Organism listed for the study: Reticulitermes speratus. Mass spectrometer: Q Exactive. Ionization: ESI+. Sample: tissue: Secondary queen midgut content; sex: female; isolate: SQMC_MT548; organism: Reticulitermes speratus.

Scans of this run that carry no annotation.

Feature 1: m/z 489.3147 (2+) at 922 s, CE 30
73.029	8
73.065	5
80.055	9
87.045	13
89.061	100
91.594	14
102.068	7
107.070	5
124.081	7
131.071	6
133.086	80
134.089	7
146.094	4
149.117	10
164.105	4
175.097	4
177.112	29
199.125	7
221.139	6
327.201	4
514.726	4
614.955	4

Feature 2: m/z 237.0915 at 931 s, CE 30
70.959	5
78.998	11
97.008	31
106.993	51
111.024	10
111.985	11
113.965	5
125.003	100
130.980	9
134.987	33
139.055	9
149.024	10
149.039	11
152.998	85
156.012	8
167.050	28
174.022	8
177.034	25
179.144	7
195.045	19
209.097	8
237.093	9

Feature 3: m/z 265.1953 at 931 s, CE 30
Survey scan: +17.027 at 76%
59.050	11
78.998	16
84.961	31
87.045	6
90.977	11
94.052	5
97.008	100
102.971	8
127.073	59
135.003	8
139.055	33
139.073	76
145.017	11
149.024	6
163.028	35
172.953	6
181.103	13
205.075	9
219.176	8
225.103	11

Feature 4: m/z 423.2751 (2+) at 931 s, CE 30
73.029	14
87.045	12
89.060	100
90.977	21
91.593	45
93.558	11
93.967	12
102.068	20
127.112	25
127.928	13
133.086	92
144.079	12
149.024	27
154.167	11
176.149	13
177.113	37
202.205	12
217.833	11
239.615	11
279.443	11
312.146	12
802.290	13

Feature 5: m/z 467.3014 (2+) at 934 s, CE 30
73.029	9
73.066	3
80.055	7
87.045	11
89.060	100
90.064	3
91.592	9
102.068	9
107.071	6
117.091	3
124.081	7
131.071	4
133.086	70
134.090	5
146.094	3
149.118	8
155.099	7
168.108	3
177.112	27
199.126	4
221.139	7
629.177	3

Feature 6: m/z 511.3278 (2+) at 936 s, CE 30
73.029	11
87.045	14
89.061	92
91.596	18
102.068	12
124.081	10
133.086	100
134.090	7
149.118	12
149.182	6
177.113	29
211.674	7
221.138	11
285.302	8
321.318	8
325.254	7

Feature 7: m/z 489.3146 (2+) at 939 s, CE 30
73.029	9
80.055	5
87.045	15
89.061	100
90.064	4
91.590	8
91.596	7
102.068	11
107.071	4
117.091	4
124.081	7
133.086	82
134.090	4
146.094	5
149.118	7
155.099	6
177.113	30
199.124	4
221.139	8
288.736	4
323.657	4
566.073	4

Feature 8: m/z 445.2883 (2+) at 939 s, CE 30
73.029	7
73.066	4
80.055	11
87.045	16
87.081	5
89.061	100
90.063	5
91.590	8
91.595	8
102.068	14
107.071	6
124.081	12
131.070	4
133.086	82
134.090	4
149.118	10
155.100	5
177.113	25
199.125	5
221.138	5
359.029	5
383.635	4

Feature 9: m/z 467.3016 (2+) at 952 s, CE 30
73.029	11
73.065	4
80.055	14
87.045	14
89.061	100
90.064	5
91.593	11
102.068	14
107.071	8
124.081	8
131.071	5
133.086	90
134.089	7
143.014	3
146.094	3
149.118	10
155.100	8
159.102	3
177.113	31
221.139	11
283.177	5
737.962	3

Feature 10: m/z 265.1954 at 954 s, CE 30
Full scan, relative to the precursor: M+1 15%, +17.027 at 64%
59.050	12
78.998	16
84.961	30
87.045	6
90.977	13
97.008	100
101.061	5
127.073	50
128.057	7
132.046	5
135.003	10
139.055	37
139.073	54
145.017	9
149.024	16
163.029	24
181.102	13
205.075	13
222.961	7
225.102	12

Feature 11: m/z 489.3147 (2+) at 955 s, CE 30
73.029	11
80.055	7
87.045	12
89.061	100
90.063	5
91.589	7
91.595	11
102.068	10
108.154	4
117.091	5
124.081	7
131.071	7
133.086	87
134.090	6
144.329	4
149.118	8
155.099	8
177.113	31
177.614	3
221.139	6
800.085	4
872.182	5

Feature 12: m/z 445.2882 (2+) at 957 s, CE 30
73.029	11
73.066	5
80.055	15
87.045	16
89.061	100
90.063	5
91.590	9
91.596	9
102.068	7
121.123	5
124.081	8
133.086	77
134.090	9
149.117	11
155.099	13
167.057	5
177.113	23
199.126	9
221.139	8
359.027	5
379.607	4
826.448	5

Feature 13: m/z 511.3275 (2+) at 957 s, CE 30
73.029	10
75.866	6
85.444	7
87.045	15
89.061	96
91.592	28
117.349	6
122.701	5
124.081	9
131.038	7
133.086	100
136.941	6
149.118	11
177.113	31
210.867	6
236.337	7
290.067	6
297.750	6
747.326	8
905.916	8
936.886	8

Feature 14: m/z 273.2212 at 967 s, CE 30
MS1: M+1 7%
57.071	9
88.965	7
112.956	5
123.081	7
157.935	6
170.992	6
174.986	7
189.001	21
201.164	20
208.955	47
213.006	7
217.033	7
226.965	10
231.048	6
251.003	18
273.221	100

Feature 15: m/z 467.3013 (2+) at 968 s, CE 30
73.029	15
73.065	4
80.055	11
87.045	14
87.081	4
89.061	100
91.591	6
102.068	12
102.569	3
107.071	5
115.076	3
124.081	7
131.071	6
133.086	79
134.090	8
149.118	9
155.100	7
175.099	4
177.112	29
199.126	4
221.139	8
435.098	3

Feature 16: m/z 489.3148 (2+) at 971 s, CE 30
73.029	10
80.055	10
87.045	12
89.061	100
90.064	4
91.593	6
102.068	18
107.071	8
117.091	4
124.081	5
127.931	3
131.070	5
133.086	78
146.094	5
149.118	13
155.099	5
177.112	31
218.525	4
219.124	3
221.139	7
283.174	4
754.598	4

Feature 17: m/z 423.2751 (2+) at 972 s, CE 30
71.649	12
73.029	11
80.055	19
84.531	9
87.256	11
89.061	100
90.977	16
91.593	39
102.068	12
126.244	10
127.112	17
133.086	87
149.024	17
177.113	26
221.137	15
230.506	12
274.851	12
719.564	13
812.799	16

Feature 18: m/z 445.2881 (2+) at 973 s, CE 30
69.070	4
73.029	11
73.066	5
80.055	9
87.045	13
89.061	100
91.591	9
102.068	12
107.071	4
124.081	11
133.086	68
134.089	3
148.270	4
149.118	8
155.099	6
177.112	25
199.125	4
221.140	6
283.176	4
359.028	9
504.476	4
530.088	4

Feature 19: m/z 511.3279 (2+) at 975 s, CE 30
73.029	7
74.020	5
87.045	16
89.061	100
91.592	24
92.569	6
99.698	6
102.068	13
114.555	6
123.533	6
133.086	82
134.090	9
149.117	10
155.099	16
159.002	6
177.112	33
221.139	12
268.935	7
276.679	6
307.962	7
431.306	8
433.416	6

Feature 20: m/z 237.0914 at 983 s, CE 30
78.998	8
97.008	38
106.993	57
111.024	10
111.985	14
125.003	100
130.979	9
134.987	42
139.055	7
146.974	6
148.990	6
149.024	10
149.040	8
152.998	90
156.011	7
167.050	33
177.034	24
179.143	10
195.045	18
209.097	8
213.941	6
237.092	8

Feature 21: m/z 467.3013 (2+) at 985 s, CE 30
73.029	11
80.055	12
87.045	11
89.061	100
90.064	5
91.592	5
102.068	10
107.071	5
112.699	3
117.091	4
124.081	6
131.071	5
133.086	84
134.090	7
149.117	13
155.099	10
177.112	31
177.616	3
199.126	6
203.129	3
221.139	8
283.174	4

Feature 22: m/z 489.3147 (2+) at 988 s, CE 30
73.029	9
73.066	5
80.055	11
87.045	18
89.061	100
90.063	4
91.595	6
102.068	9
124.081	10
131.071	9
133.086	90
134.090	7
149.118	13
155.100	6
155.759	5
164.104	5
175.096	5
177.113	31
221.139	5
265.162	4
283.175	6
537.715	4

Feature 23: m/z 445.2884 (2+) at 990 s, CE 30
73.029	9
80.055	9
87.045	9
87.082	6
89.061	100
90.064	5
91.594	16
102.068	10
107.071	6
124.081	8
131.070	8
133.086	85
134.090	7
149.118	9
155.100	9
177.112	37
221.138	8
239.151	4
283.176	4
359.030	5
509.360	4
764.911	4

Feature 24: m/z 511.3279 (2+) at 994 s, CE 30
73.029	6
80.055	7
87.045	19
89.061	100
91.591	22
99.574	6
102.068	16
102.431	5
117.092	8
123.743	7
133.086	82
134.090	7
149.119	7
155.099	7
158.472	6
177.112	30
210.320	6
221.140	7
418.326	7
741.330	8

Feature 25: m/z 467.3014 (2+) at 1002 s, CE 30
73.029	8
80.055	12
87.045	12
89.061	100
90.064	5
91.077	4
91.591	5
91.596	3
102.068	11
107.071	5
124.081	9
131.070	4
133.086	79
134.090	6
146.094	5
149.118	9
155.099	8
175.097	3
177.113	29
221.139	6
239.150	3
703.917	3

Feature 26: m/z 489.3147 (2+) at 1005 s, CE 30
73.029	9
80.055	10
87.045	19
89.061	100
91.596	7
102.068	10
107.071	4
131.071	8
133.086	91
134.090	6
146.094	4
149.118	13
155.100	6
168.108	5
177.112	32
177.519	4
199.126	5
219.907	4
221.139	5
764.371	4
862.560	4
947.291	5

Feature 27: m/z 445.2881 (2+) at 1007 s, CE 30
73.029	9
80.055	11
87.045	16
87.081	4
87.843	3
89.061	100
91.058	4
91.592	12
102.068	13
124.081	6
131.071	5
133.086	80
146.093	3
149.118	11
155.100	6
164.104	8
177.112	29
199.125	6
221.139	6
243.153	4
340.826	4
359.029	7

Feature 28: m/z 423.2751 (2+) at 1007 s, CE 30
73.029	11
75.123	10
80.551	11
88.957	10
89.061	100
90.978	14
91.589	16
91.595	36
102.068	22
107.071	13
110.258	11
124.081	17
127.112	11
133.086	84
140.985	11
143.354	11
149.023	18
149.117	14
171.731	13
177.113	23
221.142	11
374.230	12

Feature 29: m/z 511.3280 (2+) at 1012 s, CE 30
80.055	8
87.045	14
87.529	5
89.060	100
91.117	6
91.590	19
91.596	13
98.330	6
120.000	7
124.082	13
133.086	75
144.719	7
149.118	11
153.999	6
177.113	24
221.140	9
222.538	7
256.264	15
327.934	7
416.902	6
469.263	7
536.966	6

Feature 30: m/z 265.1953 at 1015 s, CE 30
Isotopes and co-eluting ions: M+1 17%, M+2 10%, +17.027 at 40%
59.050	8
74.074	4
78.998	16
84.961	34
85.065	4
87.045	9
90.977	7
97.008	100
101.061	7
102.971	8
105.021	5
109.037	5
127.073	57
139.055	25
139.073	55
145.017	9
149.024	10
163.028	19
181.102	13
205.076	10
225.103	9
232.036	5

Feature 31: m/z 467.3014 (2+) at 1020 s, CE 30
73.029	11
80.055	9
87.045	14
89.061	100
90.064	4
91.593	5
102.068	11
107.071	6
124.081	6
131.071	5
133.086	76
134.089	5
146.094	3
149.117	12
155.100	9
155.602	4
164.105	4
177.113	27
178.115	3
199.126	5
221.138	8
711.560	3

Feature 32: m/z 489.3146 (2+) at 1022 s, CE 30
73.029	10
80.055	7
87.045	14
89.061	100
91.594	7
102.068	9
107.071	7
124.081	8
133.086	87
146.095	4
149.118	10
155.100	5
157.084	4
177.112	24
185.765	3
199.125	6
221.139	8
412.370	4
446.462	3
612.307	3
620.062	4
941.240	4

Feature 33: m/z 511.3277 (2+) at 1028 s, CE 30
73.029	9
80.055	12
87.045	18
89.060	100
91.590	14
91.596	19
102.068	16
107.072	8
111.073	8
131.070	12
133.086	91
134.089	11
149.118	12
155.100	16
169.482	8
177.112	27
221.139	13
338.805	9
346.081	8
401.003	10
401.072	8
570.896	9

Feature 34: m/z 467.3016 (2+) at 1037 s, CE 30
73.029	11
73.066	6
80.055	12
87.045	17
89.061	100
90.063	4
91.591	4
102.068	9
107.071	8
111.074	3
117.091	5
124.081	10
124.583	4
131.071	6
133.086	86
134.090	4
146.094	4
149.117	12
155.099	6
177.113	29
221.139	7
283.175	5

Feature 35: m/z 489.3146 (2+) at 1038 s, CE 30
73.029	9
73.066	4
80.055	6
87.045	12
89.060	100
91.591	6
102.068	9
107.071	5
124.081	8
131.071	7
133.086	73
134.089	6
139.074	3
149.117	6
155.099	8
164.104	4
175.098	3
177.112	26
199.125	4
221.139	5
801.670	4
899.160	4

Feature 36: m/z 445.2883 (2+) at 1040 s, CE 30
73.029	6
80.055	9
87.045	8
89.061	100
91.058	5
91.590	6
91.596	7
102.068	10
107.071	5
111.074	4
124.081	6
131.071	6
133.086	71
134.089	4
146.094	4
149.118	10
155.099	8
156.377	4
174.986	3
177.113	27
203.127	4
359.026	4

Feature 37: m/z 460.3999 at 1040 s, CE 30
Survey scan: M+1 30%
71.086	3
73.990	2
189.896	3
460.400	100

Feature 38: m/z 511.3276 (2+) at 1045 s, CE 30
72.928	5
73.029	9
80.055	17
87.045	20
89.061	100
91.595	21
102.068	10
102.243	6
133.086	88
177.113	31
221.139	9
391.949	7
423.807	7
450.842	7
537.536	7
789.198	7

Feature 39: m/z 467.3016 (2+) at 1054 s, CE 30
73.029	11
80.055	8
87.045	15
89.061	100
90.064	4
91.593	7
102.068	10
107.071	6
111.074	4
115.076	4
124.081	7
131.070	5
133.086	79
134.090	5
146.095	4
149.117	10
155.099	7
177.112	27
178.116	3
199.125	3
221.138	5
283.177	5

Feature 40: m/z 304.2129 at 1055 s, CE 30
69.071	30
111.117	100
112.121	8
199.170	7

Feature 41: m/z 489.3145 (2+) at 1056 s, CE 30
73.029	12
73.066	6
80.055	8
87.045	16
89.061	100
90.064	4
91.593	14
102.068	11
107.071	6
117.091	5
124.081	6
131.071	7
133.086	88
134.089	5
146.094	5
149.118	8
177.113	32
199.126	4
201.423	4
221.138	7
286.401	4
666.063	5

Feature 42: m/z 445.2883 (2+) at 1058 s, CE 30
73.029	11
73.065	5
80.055	13
87.044	12
87.081	6
89.061	100
91.058	5
91.593	9
102.068	16
107.071	8
124.081	11
133.086	85
134.090	8
149.117	9
155.099	8
177.112	16
221.138	5
344.144	5
359.032	7
360.031	5
813.226	5
888.451	5

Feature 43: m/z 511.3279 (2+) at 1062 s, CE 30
80.056	7
87.044	16
89.061	100
91.594	11
99.365	5
102.068	8
105.230	5
107.071	6
124.080	6
131.070	7
133.086	61
134.090	6
146.095	5
149.117	8
155.100	13
174.496	5
177.113	30
198.311	6
224.364	5
325.649	5
327.489	6
464.951	6

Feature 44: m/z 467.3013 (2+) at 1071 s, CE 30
73.029	14
80.055	9
87.045	13
89.061	100
91.594	4
102.068	12
102.570	3
107.071	7
113.060	4
124.081	11
133.086	82
134.090	5
149.118	9
155.100	5
175.097	3
177.112	30
199.126	5
221.139	9
283.176	5
616.499	3
661.155	3
682.652	3

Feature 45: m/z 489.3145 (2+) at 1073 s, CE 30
73.029	13
73.066	4
80.055	11
87.045	18
89.060	100
90.064	4
91.592	7
102.068	15
107.071	6
124.081	7
129.003	3
131.070	5
133.086	73
134.089	5
149.118	9
155.100	9
177.112	27
199.125	4
221.138	7
265.166	4
554.246	3
625.279	4

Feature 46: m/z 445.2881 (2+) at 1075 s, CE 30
73.029	11
73.066	5
80.055	15
87.045	13
89.061	100
91.591	6
91.595	5
102.068	13
107.071	8
124.081	7
133.086	95
134.090	4
149.118	11
155.100	8
177.113	35
199.125	7
213.343	5
221.139	9
359.028	7
360.028	5
360.270	7
807.150	4

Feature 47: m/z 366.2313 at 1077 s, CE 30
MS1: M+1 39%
76.061	70
106.919	75
272.833	85
282.953	100
338.236	100

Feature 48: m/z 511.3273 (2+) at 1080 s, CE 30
73.029	8
80.055	9
87.045	17
89.061	100
90.064	6
91.590	14
91.596	17
102.068	11
131.071	9
133.086	85
149.118	11
177.113	27
209.532	7
221.141	8
291.988	7
443.899	9
628.477	8

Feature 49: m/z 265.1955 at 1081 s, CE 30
59.050	5
78.998	10
84.961	33
87.045	6
90.977	9
97.008	100
97.102	5
102.971	10
127.000	5
127.073	44
135.003	7
139.055	30
139.073	56
145.018	11
149.024	8
163.028	23
172.952	5
181.102	13
205.075	9
207.866	5
219.173	5
225.103	10

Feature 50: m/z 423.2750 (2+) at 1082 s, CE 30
64.091	9
89.061	100
90.977	14
91.059	9
91.591	22
91.596	12
101.030	10
102.068	15
133.086	66
149.023	12
149.118	11
164.054	12
177.112	21
179.411	9
196.151	9
349.801	9
353.209	10
354.210	21
382.206	12
396.259	11
460.291	9
506.904	9

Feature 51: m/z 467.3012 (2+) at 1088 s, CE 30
73.029	12
80.055	8
87.045	15
89.061	100
90.064	5
91.594	6
102.068	9
107.071	6
124.081	11
131.070	3
133.086	76
146.094	4
149.117	8
155.100	7
155.602	3
164.105	5
175.098	3
177.112	26
199.126	4
221.139	6
265.165	3
283.175	4

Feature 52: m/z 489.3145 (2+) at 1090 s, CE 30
73.029	10
80.055	7
87.045	12
89.061	100
90.064	5
91.591	4
91.596	4
102.068	12
124.081	9
133.086	83
134.090	4
146.095	8
149.118	10
155.100	9
164.104	4
177.112	32
178.116	4
199.126	5
206.285	4
209.989	4
425.318	4
886.933	4

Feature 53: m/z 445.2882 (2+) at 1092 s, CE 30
73.029	8
80.055	15
87.045	12
87.081	5
89.061	100
91.058	5
91.593	10
102.068	11
124.081	7
131.071	5
133.086	87
134.090	8
146.094	5
149.118	9
155.100	6
177.113	24
199.126	6
221.139	7
343.207	5
359.027	9
390.866	4
734.226	4

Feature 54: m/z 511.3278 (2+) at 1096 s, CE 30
73.029	10
80.055	10
87.045	17
89.061	100
91.594	23
102.068	10
107.071	9
107.335	5
119.741	6
128.799	6
133.086	81
149.118	7
155.100	8
177.113	22
192.947	6
199.061	6
209.774	6
221.140	10
268.443	7
468.453	6
671.177	7

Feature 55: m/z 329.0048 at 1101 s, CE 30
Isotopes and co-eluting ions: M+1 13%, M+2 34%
90.977	4
98.985	100
144.821	3
159.042	14
162.912	3
174.992	7
176.990	6
184.969	24
227.016	7
264.874	7
265.877	3
302.287	3

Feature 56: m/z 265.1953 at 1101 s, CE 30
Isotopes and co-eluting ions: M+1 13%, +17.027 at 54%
59.050	7
78.998	11
80.037	5
84.961	39
87.044	8
90.977	11
97.008	100
102.971	7
127.073	56
139.055	37
139.073	55
145.018	6
163.028	29
181.102	14
195.153	5
205.075	10
207.968	5
225.102	10
232.224	5

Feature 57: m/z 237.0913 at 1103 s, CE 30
78.998	7
88.969	6
90.977	7
97.008	38
106.993	63
111.024	8
111.985	11
125.003	100
130.979	9
134.987	41
139.055	8
146.975	7
149.024	14
149.039	8
152.998	91
156.011	9
167.050	28
174.021	11
177.034	26
179.144	8
195.045	21
237.091	7

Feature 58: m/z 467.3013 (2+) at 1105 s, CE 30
73.029	12
73.066	5
80.055	11
87.045	14
89.061	100
90.063	3
90.977	3
91.593	6
102.068	12
107.071	4
113.906	3
117.091	4
124.081	8
131.071	4
133.086	91
134.090	7
149.099	3
149.118	8
155.099	7
177.113	27
178.116	4
199.126	8

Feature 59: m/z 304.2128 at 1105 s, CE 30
69.071	29
111.117	100
112.121	8
199.170	7

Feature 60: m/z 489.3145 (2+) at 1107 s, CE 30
73.029	12
73.066	4
74.427	4
80.055	13
80.368	4
87.045	18
89.061	100
90.064	6
91.590	4
91.595	4
102.068	13
107.071	5
124.081	7
131.071	7
133.086	95
134.090	5
146.095	5
149.118	8
177.112	33
199.125	8
221.139	5
838.581	5

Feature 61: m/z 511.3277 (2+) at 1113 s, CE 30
71.668	6
73.029	15
85.750	6
87.045	10
89.061	100
91.592	29
120.020	7
125.051	7
131.071	12
133.086	87
169.656	7
177.113	35
234.061	7

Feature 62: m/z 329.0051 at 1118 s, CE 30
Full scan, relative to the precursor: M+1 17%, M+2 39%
79.099	3
90.977	6
98.985	100
99.121	3
159.042	10
174.993	6
176.990	5
184.969	25
227.016	10
264.874	8
324.931	4

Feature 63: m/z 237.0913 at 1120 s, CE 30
78.998	4
90.977	5
97.008	32
106.993	51
111.024	7
111.985	10
113.964	4
125.003	100
130.979	9
134.987	28
139.055	6
149.024	11
149.038	9
152.998	73
167.050	30
174.021	5
177.034	15
179.143	8
195.045	19
209.097	8
219.175	4
237.092	7
